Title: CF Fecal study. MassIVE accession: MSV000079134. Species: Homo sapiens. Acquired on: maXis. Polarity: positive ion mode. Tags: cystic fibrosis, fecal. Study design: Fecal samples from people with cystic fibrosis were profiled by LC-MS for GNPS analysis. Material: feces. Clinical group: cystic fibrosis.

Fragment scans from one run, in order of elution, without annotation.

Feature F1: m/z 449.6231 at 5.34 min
# m/z|RelativeIntensity
102.067|18.0
124.080|14.8
133.086|74.2
146.093|13.0
155.099|35.0
175.099|9.3
177.112|100.0
199.125|42.1
210.118|6.8
221.137|45.4
232.132|9.3
243.151|24.9
265.163|28.5
287.178|7.7
309.194|9.0
353.214|11.3
438.269|15.4
443.953|9.2

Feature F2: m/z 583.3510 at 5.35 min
# m/z|RelativeIntensity
99.044|4.9
102.067|9.7
124.080|11.8
133.086|26.7
145.050|54.8
146.053|4.2
146.093|4.5
155.099|4.4
177.112|12.5
233.100|4.1
524.827|11.3
525.329|6.6
565.829|15.5
566.330|10.7
574.835|21.9
575.336|15.4
575.836|4.7
583.351|100.0

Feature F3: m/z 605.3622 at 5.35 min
# m/z|RelativeIntensity
102.067|4.5
124.080|7.3
133.086|21.6
145.049|45.9
146.053|3.2
155.098|3.3
177.111|10.0
221.137|3.6
233.102|3.0
546.840|7.4
547.341|4.8
587.842|11.7
588.344|6.5
588.848|3.0
596.848|16.2
597.349|11.2
597.850|3.2
605.363|100.0

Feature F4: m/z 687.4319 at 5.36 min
# m/z|RelativeIntensity
102.067|5.0
124.079|7.8
131.071|2.4
133.085|33.0
146.092|5.1
155.097|5.7
166.089|2.5
168.106|2.7
177.111|14.7
199.125|2.7
221.138|6.3
317.699|2.9
377.147|2.2
678.917|21.0
679.417|13.8
679.912|7.3
680.417|3.5
687.432|100.0

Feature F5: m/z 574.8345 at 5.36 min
# m/z|RelativeIntensity
99.044|18.7
124.080|20.3
133.085|49.1
145.049|100.0
155.100|13.7
177.110|35.9
199.124|13.6
221.136|27.5
233.103|18.8
243.151|20.8
252.164|23.5
265.164|15.7
295.689|16.3
524.825|27.8
525.328|21.9
565.827|21.6
566.332|20.6
568.849|15.6

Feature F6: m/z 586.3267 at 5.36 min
# m/z|RelativeIntensity
102.066|8.9
124.080|9.3
133.085|27.2
145.049|61.2
177.111|21.1
221.138|9.5
524.825|13.2
525.330|10.1
565.825|11.5
566.331|14.1
566.830|9.4
574.835|22.7
575.334|14.1
575.836|10.8
583.349|100.0
583.850|64.8
584.352|56.1
586.327|11.8

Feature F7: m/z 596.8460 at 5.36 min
# m/z|RelativeIntensity
102.066|20.6
124.079|12.7
133.085|52.1
145.049|100.0
146.052|11.8
177.111|35.1
221.137|28.5
233.101|18.6
243.152|15.2
265.163|19.5
277.129|13.6
295.691|24.2
546.837|33.1
547.339|24.0
587.839|35.6
588.344|27.5
590.870|15.7
596.848|33.0

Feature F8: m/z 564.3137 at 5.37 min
# m/z|RelativeIntensity
133.085|31.3
145.049|100.0
177.112|22.7
221.137|20.8
243.148|12.1
252.162|9.7
502.812|17.0
503.314|16.3
543.816|21.7
544.317|15.8
544.821|10.2
552.820|24.3
553.321|28.5
553.821|12.9
561.335|80.4
561.836|64.6
562.337|44.3
564.314|12.7

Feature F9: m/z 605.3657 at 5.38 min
# m/z|RelativeIntensity
99.045|5.0
102.068|10.2
124.080|10.4
133.087|30.6
145.050|60.3
146.094|4.8
155.099|7.2
177.112|16.9
221.138|4.5
233.102|5.0
546.841|11.9
547.341|5.9
587.844|14.7
588.344|9.8
596.850|25.9
597.351|16.3
597.852|4.5
605.365|100.0

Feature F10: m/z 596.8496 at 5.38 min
# m/z|RelativeIntensity
102.067|15.0
124.079|15.1
133.086|66.2
145.050|100.0
177.111|34.0
221.137|32.4
233.101|16.9
243.151|21.4
265.165|11.9
274.177|11.7
277.129|11.8
295.688|19.3
301.670|14.3
546.841|31.5
547.346|36.7
587.843|28.1
588.348|28.5
596.849|14.2

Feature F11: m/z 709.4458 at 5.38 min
# m/z|RelativeIntensity
102.066|3.0
111.071|2.7
124.082|5.4
133.086|27.3
146.091|5.6
155.100|8.3
177.112|16.3
199.134|2.8
219.120|2.3
221.138|6.1
377.138|3.4
378.146|2.4
692.423|2.4
700.932|17.1
701.435|11.5
701.931|7.2
702.426|2.7
709.446|100.0

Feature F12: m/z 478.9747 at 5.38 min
# m/z|RelativeIntensity
102.068|16.5
124.081|23.2
133.086|100.0
155.099|30.0
177.112|98.7
199.124|49.5
221.138|86.9
243.151|50.1
265.163|49.9
270.843|14.2
287.176|17.6
295.691|18.6
309.190|12.9
353.217|11.6
467.955|27.2
468.295|17.7
473.299|33.0
473.962|11.1

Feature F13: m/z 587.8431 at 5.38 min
# m/z|RelativeIntensity
102.067|12.7
133.085|33.8
145.048|53.3
177.111|13.7
199.122|11.8
221.136|21.4
233.099|8.9
525.832|8.7
527.303|11.5
568.310|15.1
575.833|9.4
577.309|8.1
578.311|8.2
584.349|27.7
584.853|36.5
585.352|18.1
585.824|100.0
586.327|41.6

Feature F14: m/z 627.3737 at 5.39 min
# m/z|RelativeIntensity
102.067|3.4
124.080|5.8
133.086|17.7
145.050|29.8
146.093|3.3
155.098|3.0
177.112|6.9
221.138|3.7
233.101|3.6
568.854|5.7
569.357|3.0
609.857|8.8
610.360|5.1
610.855|2.6
618.862|17.2
619.364|7.7
619.862|3.8
627.378|100.0

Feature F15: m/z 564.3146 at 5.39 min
# m/z|RelativeIntensity
102.067|19.0
133.086|50.8
145.049|100.0
146.051|18.9
155.098|19.5
177.112|30.0
221.138|31.6
265.161|21.7
503.314|25.4
543.815|36.4
544.317|31.0
552.820|41.3
553.324|40.6
553.826|37.6
561.333|87.2
561.838|83.3
562.339|69.4
564.312|22.8

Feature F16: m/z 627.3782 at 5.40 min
# m/z|RelativeIntensity
102.068|9.4
124.081|10.9
133.087|37.2
145.050|53.4
146.053|4.6
146.093|6.5
155.099|7.0
177.112|18.3
221.138|5.0
233.103|5.7
568.853|7.6
569.355|4.8
609.858|12.8
610.359|8.1
618.863|20.9
619.365|13.8
619.867|5.9
627.378|100.0

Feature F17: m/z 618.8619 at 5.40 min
# m/z|RelativeIntensity
102.068|14.2
124.078|23.8
133.086|59.5
145.049|100.0
155.097|13.2
177.113|29.4
189.076|12.0
221.138|31.7
243.151|18.6
265.162|18.8
295.690|21.8
323.687|13.4
568.854|27.5
569.353|23.3
609.856|49.1
610.357|30.5
610.855|12.3
618.862|25.7

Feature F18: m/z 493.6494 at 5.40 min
# m/z|RelativeIntensity
102.067|16.5
124.080|20.1
133.086|96.2
146.091|14.6
155.098|37.2
177.112|100.0
199.124|52.1
221.138|65.9
243.150|38.8
265.163|46.9
274.179|24.9
287.177|16.1
295.687|16.4
314.870|20.8
482.300|50.4
482.965|26.2
487.976|36.4
488.305|39.6

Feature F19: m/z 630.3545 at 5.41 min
# m/z|RelativeIntensity
102.067|6.9
124.080|5.6
133.086|21.1
145.050|41.0
146.093|4.2
155.098|4.2
177.112|12.7
233.101|4.4
568.852|7.9
609.857|7.8
610.358|6.8
618.862|13.7
619.363|9.5
619.865|5.7
627.378|100.0
627.878|69.6
628.379|52.8
630.353|9.4

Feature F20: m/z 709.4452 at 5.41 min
# m/z|RelativeIntensity
102.065|8.3
124.080|13.5
131.072|5.9
133.085|61.2
146.090|11.7
155.101|8.1
168.108|12.7
177.110|25.6
178.116|7.0
199.133|7.0
377.145|14.6
379.167|7.2
637.850|5.2
643.325|6.0
700.940|24.1
701.426|21.7
701.924|10.6
709.443|100.0

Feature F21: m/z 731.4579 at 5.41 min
# m/z|RelativeIntensity
102.069|12.7
124.079|8.4
133.084|35.6
155.097|14.1
177.112|13.7
221.139|4.9
373.186|6.1
377.147|4.8
379.163|6.4
722.949|10.5
723.450|9.4
724.450|7.3
731.459|100.0

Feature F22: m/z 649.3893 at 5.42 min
# m/z|RelativeIntensity
102.068|5.4
124.080|6.6
133.086|26.6
145.050|42.3
146.053|2.9
146.093|3.6
155.098|4.1
177.112|13.2
189.075|3.2
221.137|2.9
233.102|3.9
590.864|4.5
631.867|7.2
632.370|3.7
640.875|13.9
641.374|10.8
641.880|3.4
649.390|100.0

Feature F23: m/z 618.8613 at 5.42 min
# m/z|RelativeIntensity
99.044|14.6
133.086|62.0
145.049|100.0
146.091|14.7
177.110|40.7
189.074|16.6
221.138|25.0
233.101|17.6
252.166|16.2
265.164|20.9
277.128|14.1
295.691|14.2
323.688|14.4
568.852|27.7
569.352|32.7
609.855|35.2
610.362|18.7
618.864|47.4

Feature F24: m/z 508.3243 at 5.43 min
# m/z|RelativeIntensity
102.068|34.7
124.079|20.6
133.086|91.0
155.097|27.9
177.111|100.0
199.125|44.6
221.138|84.3
243.150|63.7
265.164|50.4
285.852|16.9
295.688|16.9
329.874|15.4
353.215|18.0
358.888|15.8
496.975|81.9
497.305|48.5
502.982|21.5
503.318|47.4

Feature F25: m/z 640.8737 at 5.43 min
# m/z|RelativeIntensity
102.066|17.7
133.085|76.5
145.049|100.0
177.112|64.9
189.076|19.9
199.124|14.4
221.137|19.4
233.101|21.4
243.152|15.7
277.126|15.5
295.690|35.9
590.865|48.0
591.367|23.4
591.875|15.1
631.867|43.3
632.372|22.4
632.870|17.2
640.872|41.9

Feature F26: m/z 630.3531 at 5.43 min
# m/z|RelativeIntensity
102.067|4.6
124.079|8.2
133.086|25.8
145.049|39.9
155.098|4.7
177.112|15.0
221.137|4.7
233.099|4.5
568.854|6.3
609.857|8.6
610.358|6.2
618.860|11.8
619.363|8.1
619.865|4.2
627.376|100.0
627.877|60.8
628.377|39.1
630.353|9.7

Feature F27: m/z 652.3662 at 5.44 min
# m/z|RelativeIntensity
102.067|4.6
124.080|3.9
133.086|20.8
145.049|36.6
146.093|3.8
155.098|4.2
177.111|10.9
233.103|4.8
590.864|3.6
631.869|7.3
632.368|5.0
640.873|13.3
641.375|7.1
641.877|3.7
649.390|100.0
649.891|82.2
650.392|41.1
652.368|8.5

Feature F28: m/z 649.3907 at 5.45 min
# m/z|RelativeIntensity
102.068|6.7
124.080|9.7
133.086|28.3
145.050|37.4
146.053|2.3
146.093|4.6
155.099|4.9
177.112|10.6
189.076|2.6
233.102|3.3
590.866|4.5
591.368|2.6
631.870|5.9
632.370|4.5
640.875|12.5
641.375|7.1
641.877|2.6
649.391|100.0

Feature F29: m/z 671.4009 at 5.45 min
# m/z|RelativeIntensity
102.067|2.6
124.080|4.4
133.086|12.3
145.049|20.4
146.053|1.4
146.092|3.5
155.098|2.8
177.112|7.3
189.075|2.5
221.137|1.9
233.103|2.3
277.127|2.2
612.878|2.4
653.883|3.3
662.887|6.9
663.387|3.9
663.889|1.8
671.403|100.0

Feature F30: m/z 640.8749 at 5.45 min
# m/z|RelativeIntensity
102.066|13.6
124.080|19.3
133.086|69.4
145.049|100.0
177.110|37.3
189.073|14.8
221.138|14.9
230.151|11.7
233.103|11.9
265.163|16.3
295.688|19.6
568.855|16.2
590.867|20.7
591.371|38.1
631.871|52.5
632.369|27.3
638.841|15.1
640.871|37.3

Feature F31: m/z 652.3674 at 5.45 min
# m/z|RelativeIntensity
102.067|3.8
124.079|5.0
133.086|14.8
145.050|32.2
146.093|3.4
155.097|3.7
177.111|7.9
233.100|3.1
590.866|3.5
631.867|8.2
632.371|5.6
640.874|10.8
641.377|8.0
641.876|4.2
649.390|100.0
649.891|60.4
650.391|42.4
652.367|5.5

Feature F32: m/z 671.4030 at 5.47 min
# m/z|RelativeIntensity
102.067|5.5
124.080|8.0
133.086|31.2
145.050|39.1
146.052|2.7
146.093|4.4
155.098|7.2
168.106|2.7
177.112|12.4
221.136|3.5
233.101|5.4
277.126|2.8
612.876|3.1
653.880|4.8
654.383|3.5
662.888|12.1
663.389|5.9
671.404|100.0

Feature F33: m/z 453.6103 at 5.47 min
# m/z|RelativeIntensity
99.045|13.4
102.067|14.2
124.080|9.9
133.086|40.0
145.049|100.0
146.092|13.5
155.099|9.8
177.111|42.6
199.124|32.8
221.138|31.8
243.149|29.8
265.163|21.3
270.838|10.8
295.690|11.8
309.191|15.0
317.705|8.8
408.921|20.5
409.250|9.7

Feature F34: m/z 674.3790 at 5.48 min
# m/z|RelativeIntensity
102.067|4.0
124.080|4.5
133.086|18.1
145.049|29.0
146.093|4.6
155.098|4.4
177.112|11.2
233.101|3.7
612.881|3.1
653.882|4.9
654.381|4.3
662.888|10.5
663.391|7.8
663.890|3.1
671.402|100.0
671.903|76.9
672.404|38.8
674.378|6.5

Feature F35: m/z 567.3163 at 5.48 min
# m/z|RelativeIntensity
99.042|10.7
102.068|14.5
133.085|21.8
145.049|68.4
146.053|13.0
155.100|9.0
233.102|8.6
277.129|10.8
295.685|9.1
301.669|10.5
323.686|25.2
324.189|10.3
345.695|10.3
367.711|13.4
390.228|7.9
509.302|7.8
565.327|11.2
567.317|100.0

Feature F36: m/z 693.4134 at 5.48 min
# m/z|RelativeIntensity
102.067|2.6
124.079|4.9
133.085|15.8
145.049|24.7
146.093|4.1
155.098|3.6
177.112|7.9
189.076|2.1
199.124|1.9
221.138|2.5
233.101|2.4
277.129|2.6
634.888|1.6
675.895|3.9
684.898|6.0
685.400|4.7
685.903|1.7
693.415|100.0

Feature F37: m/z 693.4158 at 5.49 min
# m/z|RelativeIntensity
99.044|2.1
102.067|4.2
124.080|7.7
133.086|27.2
145.049|33.6
146.052|3.1
146.093|4.4
155.098|5.0
177.112|13.0
189.075|2.9
221.139|4.2
233.102|5.7
277.127|2.9
675.895|4.2
684.901|5.9
685.402|6.4
685.904|2.5
693.417|100.0

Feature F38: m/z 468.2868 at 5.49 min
# m/z|RelativeIntensity
102.067|19.4
124.079|18.8
133.085|39.1
145.049|100.0
146.051|10.1
146.093|10.3
155.097|13.1
177.112|34.7
199.124|18.9
221.137|37.3
243.150|26.3
256.163|10.2
265.165|19.3
270.838|14.4
285.849|9.6
295.689|14.3
300.192|9.6
309.192|11.3

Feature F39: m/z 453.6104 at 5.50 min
# m/z|RelativeIntensity
99.044|9.9
102.066|17.3
124.079|13.6
133.085|41.1
145.048|100.0
155.098|22.0
177.111|57.2
199.123|37.5
221.137|46.7
233.105|14.1
243.151|32.7
265.162|17.8
270.838|18.1
287.175|16.0
295.688|11.0
397.241|11.8
408.918|10.2
409.249|17.8

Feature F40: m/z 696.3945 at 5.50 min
# m/z|RelativeIntensity
102.067|5.0
124.080|4.8
133.085|21.9
145.049|37.5
146.053|3.7
146.093|5.5
155.098|5.7
177.112|9.7
189.074|3.3
199.124|3.1
233.099|4.8
676.392|3.6
684.903|7.6
685.398|8.6
693.414|90.2
693.915|100.0
694.417|43.7
696.395|6.9

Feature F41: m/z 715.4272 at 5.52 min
# m/z|RelativeIntensity
102.067|6.0
124.080|7.6
131.069|2.5
133.085|25.7
134.089|2.0
145.049|32.2
146.052|3.1
146.093|4.5
155.098|6.0
177.111|12.0
189.074|2.7
233.101|4.2
277.127|2.0
697.908|2.5
698.414|2.1
706.914|6.0
707.415|3.6
715.428|100.0

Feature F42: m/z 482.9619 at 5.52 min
# m/z|RelativeIntensity
102.066|14.9
124.080|15.6
133.085|50.2
145.049|100.0
177.111|50.7
199.123|22.2
221.137|31.3
243.150|23.5
256.163|11.9
265.163|16.0
270.838|13.9
295.689|12.2
300.188|23.7
314.863|12.6
317.703|14.0
438.271|26.9
443.945|16.9
477.285|12.2

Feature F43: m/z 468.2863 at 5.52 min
# m/z|RelativeIntensity
99.043|10.9
102.067|13.5
124.079|16.6
133.085|35.8
145.049|100.0
155.098|12.2
177.111|49.9
199.124|25.3
221.137|43.3
233.100|10.9
243.150|27.4
265.163|34.2
270.838|16.9
285.846|11.2
295.691|11.3
300.189|14.6
314.866|14.2
423.935|13.6

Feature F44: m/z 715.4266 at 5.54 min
# m/z|RelativeIntensity
102.066|4.4
124.080|6.5
133.085|24.1
145.049|35.0
146.051|2.8
146.092|5.1
155.098|5.8
175.097|3.2
177.113|9.9
189.074|3.9
199.124|3.6
221.137|3.6
233.102|4.6
697.905|2.6
698.413|3.5
706.913|8.2
707.414|3.4
715.428|100.0

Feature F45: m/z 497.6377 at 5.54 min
# m/z|RelativeIntensity
102.067|13.1
124.079|17.7
133.085|47.9
145.049|100.0
155.097|17.6
177.111|46.6
199.124|21.0
221.137|35.8
243.151|20.5
265.164|16.6
270.839|16.2
285.846|11.9
300.188|21.7
314.866|14.7
335.218|15.9
452.946|25.2
453.282|18.6
491.962|15.6

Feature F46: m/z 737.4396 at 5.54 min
# m/z|RelativeIntensity
99.043|2.3
102.066|2.2
124.079|3.5
131.070|2.4
133.085|25.0
145.049|27.9
146.093|3.2
155.100|6.5
168.105|4.0
177.112|10.4
189.075|2.9
199.124|5.3
221.138|4.9
233.104|2.7
277.126|3.7
728.918|4.8
729.424|5.0
737.439|100.0

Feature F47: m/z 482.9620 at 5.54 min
# m/z|RelativeIntensity
99.044|15.2
102.066|22.1
124.080|11.0
133.085|47.2
145.049|100.0
146.051|12.1
146.092|10.6
155.097|13.7
177.111|52.9
199.123|18.9
221.137|38.2
243.151|16.3
265.163|14.8
295.688|14.3
300.190|17.7
314.865|14.0
344.211|11.1
438.271|26.4

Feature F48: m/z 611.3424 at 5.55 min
# m/z|RelativeIntensity
124.077|8.6
133.085|9.4
145.050|46.5
146.052|5.0
155.096|6.0
177.107|7.6
189.072|7.1
233.100|11.4
265.165|5.8
277.129|12.6
301.671|6.9
323.683|6.0
346.197|5.5
367.711|6.5
502.807|6.2
530.812|9.8
552.815|6.1
611.342|100.0

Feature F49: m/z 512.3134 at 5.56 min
# m/z|RelativeIntensity
102.067|30.0
124.080|16.3
133.086|59.6
145.049|100.0
146.093|12.1
155.099|13.0
177.112|43.7
221.137|24.8
243.150|16.7
265.164|18.9
270.838|12.1
295.688|11.3
305.867|11.4
314.867|11.4
349.892|10.6
467.956|14.2
473.296|15.2
512.311|12.9

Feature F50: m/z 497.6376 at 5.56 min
# m/z|RelativeIntensity
102.067|17.2
124.080|19.3
133.085|56.0
145.049|100.0
155.097|14.4
177.111|52.0
199.123|24.8
221.137|26.1
243.151|16.4
265.165|24.8
270.839|13.2
295.688|12.0
300.188|13.5
309.189|14.5
315.201|11.6
452.947|22.8
453.281|14.6
458.957|11.6

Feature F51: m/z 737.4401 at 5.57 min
# m/z|RelativeIntensity
124.077|6.2
133.086|25.5
145.049|32.0
146.055|3.4
146.093|3.5
155.100|7.2
168.105|6.2
177.109|10.0
189.079|4.7
204.086|3.1
221.137|3.6
233.099|10.6
277.125|4.0
728.930|5.7
729.432|4.6
729.928|3.6
735.918|3.4
737.441|100.0

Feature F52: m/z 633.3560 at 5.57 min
# m/z|RelativeIntensity
102.065|5.4
124.082|6.4
133.085|15.8
145.049|64.6
146.053|21.2
146.092|7.2
177.113|9.7
189.076|12.1
233.101|7.1
234.104|5.6
265.160|7.2
277.129|8.6
301.676|8.8
308.701|5.4
345.698|9.2
451.754|5.1
552.826|5.1
633.355|100.0

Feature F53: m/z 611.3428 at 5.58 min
# m/z|RelativeIntensity
102.067|12.0
133.087|18.9
145.049|34.8
146.092|10.7
177.110|18.1
189.078|11.2
233.096|6.0
244.101|9.0
252.168|7.5
301.674|6.2
309.185|7.0
314.856|9.1
321.152|7.3
323.679|6.2
543.827|7.1
552.825|8.2
605.705|6.3
611.342|100.0

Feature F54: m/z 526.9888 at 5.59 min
# m/z|RelativeIntensity
99.044|12.6
102.067|29.3
124.081|18.4
133.086|57.3
145.049|100.0
146.051|11.2
146.092|9.3
177.111|24.7
221.137|16.1
270.838|14.2
300.190|12.9
482.297|10.7
487.973|14.8
488.310|12.3
521.313|21.6
521.646|13.2
521.985|8.1
526.988|13.9

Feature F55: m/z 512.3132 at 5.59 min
# m/z|RelativeIntensity
102.067|15.7
124.080|20.0
133.086|63.6
145.049|100.0
177.111|48.9
199.123|20.4
221.138|31.3
243.151|22.0
265.165|19.9
270.836|15.4
277.129|12.3
285.846|13.3
295.690|18.6
300.189|27.1
314.864|16.6
335.215|12.6
506.976|13.1
512.308|17.7

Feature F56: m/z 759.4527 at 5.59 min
# m/z|RelativeIntensity
102.065|7.2
124.079|6.8
133.084|36.7
134.087|5.2
145.048|34.4
146.052|6.3
146.091|14.0
155.098|7.8
177.109|13.4
189.077|7.2
199.121|8.1
219.121|5.5
221.136|5.8
277.135|5.5
377.142|8.6
379.159|7.4
713.338|5.7
759.456|100.0

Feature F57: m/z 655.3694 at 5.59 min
# m/z|RelativeIntensity
126.054|6.8
133.085|11.1
138.054|25.7
144.066|6.7
145.049|50.9
146.092|5.7
168.065|17.6
177.109|6.3
186.075|36.0
204.086|100.0
205.089|12.0
206.091|5.2
222.096|18.0
233.098|9.3
277.127|5.4
414.300|10.8
653.400|9.4
655.371|68.2

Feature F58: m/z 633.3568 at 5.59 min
# m/z|RelativeIntensity
101.021|9.9
124.079|6.3
133.084|21.1
145.049|62.6
146.094|7.3
168.108|4.4
177.114|5.4
189.077|6.2
233.099|8.3
277.137|4.6
323.679|6.9
433.739|6.6
574.829|11.4
624.828|6.0
629.852|4.8
630.850|4.9
633.355|100.0

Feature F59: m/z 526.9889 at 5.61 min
# m/z|RelativeIntensity
99.047|10.6
102.067|27.3
124.080|21.7
133.086|54.8
145.049|100.0
177.113|23.0
189.076|10.7
199.126|10.1
221.137|20.8
265.162|12.9
270.839|12.1
300.191|10.1
305.867|13.1
349.894|11.2
488.309|10.0
521.310|13.0
521.648|11.4
526.990|14.4

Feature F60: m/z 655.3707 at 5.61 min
# m/z|RelativeIntensity
124.077|4.5
126.054|10.5
133.086|7.8
138.054|26.0
144.065|4.4
145.049|46.7
168.065|20.7
186.077|33.3
187.077|4.5
189.075|4.3
204.086|100.0
205.090|12.0
221.140|4.4
222.096|15.0
233.101|8.0
277.125|8.3
653.399|5.8
655.370|63.9

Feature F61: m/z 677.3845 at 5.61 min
# m/z|RelativeIntensity
102.064|5.6
113.061|4.8
133.085|9.4
134.088|7.0
145.048|70.9
146.092|6.4
155.099|6.6
168.106|6.8
177.111|11.4
189.075|4.9
199.123|4.4
233.101|8.5
277.130|7.9
515.267|5.6
619.362|5.0
668.850|4.6
675.380|27.2
677.384|100.0

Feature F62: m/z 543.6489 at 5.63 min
# m/z|RelativeIntensity
102.066|29.2
124.080|18.2
133.086|51.9
145.049|100.0
155.099|14.1
177.112|41.2
221.138|29.0
243.149|14.8
265.163|26.0
305.861|15.6
306.200|16.5
317.706|19.1
335.216|28.1
350.226|15.6
502.650|40.6
502.987|22.5
541.666|42.3
541.997|49.5

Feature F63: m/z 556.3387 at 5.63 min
# m/z|RelativeIntensity
99.043|14.2
102.066|29.7
124.081|29.8
133.085|48.2
145.049|100.0
146.052|12.4
146.092|18.4
177.111|36.9
221.136|18.2
270.841|20.3
300.188|12.6
335.214|14.1
511.652|17.3
517.323|19.3
517.657|18.4
550.999|14.2
551.326|13.9
556.338|25.2

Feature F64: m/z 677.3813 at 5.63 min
# m/z|RelativeIntensity
102.069|6.8
124.080|12.2
145.048|37.0
146.051|6.7
168.106|4.9
189.074|3.7
233.097|4.5
277.123|8.2
609.853|3.5
674.342|3.9
675.379|9.7
677.382|100.0

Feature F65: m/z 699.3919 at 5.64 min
# m/z|RelativeIntensity
99.044|5.9
117.093|7.2
124.082|6.7
133.085|15.2
145.049|46.5
146.050|9.2
146.094|6.9
155.100|5.6
177.111|23.7
178.114|4.5
189.074|5.8
199.125|5.1
221.135|5.6
233.103|13.1
277.128|8.7
696.381|5.8
697.354|7.3
699.396|100.0

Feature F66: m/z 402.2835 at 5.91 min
# m/z|RelativeIntensity
121.102|11.3
137.130|5.6
144.103|5.1
163.144|7.2
199.161|4.8
402.282|100.0

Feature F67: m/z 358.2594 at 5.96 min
# m/z|RelativeIntensity
95.084|15.4
96.088|5.5
137.130|17.2
145.102|4.2
155.141|15.3
220.929|4.4
299.185|3.9
300.183|3.9
356.249|10.0
358.259|100.0

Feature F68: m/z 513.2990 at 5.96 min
# m/z|RelativeIntensity
122.025|4.6
130.088|4.9
144.099|8.6
145.102|4.0
148.095|3.8
183.065|3.7
189.158|4.4
274.114|5.2
333.207|5.7
452.207|3.4
454.229|3.9
513.298|100.0

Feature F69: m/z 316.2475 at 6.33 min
# m/z|RelativeIntensity
144.100|3.6
155.141|5.2
257.172|10.3
258.179|5.3
316.248|100.0

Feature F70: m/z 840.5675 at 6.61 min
# m/z|RelativeIntensity
355.263|5.7
356.268|8.0
357.269|4.8
373.275|2.3
374.275|4.5
375.281|3.0
427.324|3.5
428.325|3.3
431.278|100.0
432.281|28.8
433.282|4.5
449.286|3.5
819.592|4.0
820.593|2.9
840.566|13.6

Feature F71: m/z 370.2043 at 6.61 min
# m/z|RelativeIntensity
107.085|3.8
133.102|3.5
145.102|5.7
159.116|4.7
171.117|4.4
185.132|4.2
199.148|8.5
201.162|3.7
209.128|2.8
213.162|4.7
227.176|3.1
239.178|12.1
245.153|3.3
247.167|6.1
254.203|11.7
319.238|4.3
337.253|9.5
355.263|100.0

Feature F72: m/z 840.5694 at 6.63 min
# m/z|RelativeIntensity
355.263|8.6
356.266|10.1
357.269|6.1
373.273|3.0
374.278|4.5
375.281|2.2
426.320|2.1
427.324|3.8
428.327|3.9
431.278|100.0
432.280|22.5
433.284|2.6
449.286|3.2
819.587|4.5
820.592|2.8
840.566|15.9

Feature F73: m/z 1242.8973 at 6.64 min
# m/z|RelativeIntensity
355.263|33.3
356.267|8.9
373.274|100.0
374.278|32.3
375.280|3.6
391.285|9.4
392.286|2.7
426.322|73.6
427.325|21.7
428.329|3.6
799.575|6.0
800.575|3.8
817.582|19.5
818.583|11.8
819.587|3.8
834.610|67.9
835.612|31.2
836.614|10.5

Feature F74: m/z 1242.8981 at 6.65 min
# m/z|RelativeIntensity
355.264|43.4
356.268|12.2
373.274|100.0
374.277|23.0
375.278|4.8
391.286|19.8
392.290|5.0
426.322|88.2
427.325|20.2
428.327|5.0
431.278|6.3
799.570|5.1
817.582|33.2
818.587|19.3
834.608|88.2
835.614|49.0
836.614|18.5
839.562|7.2
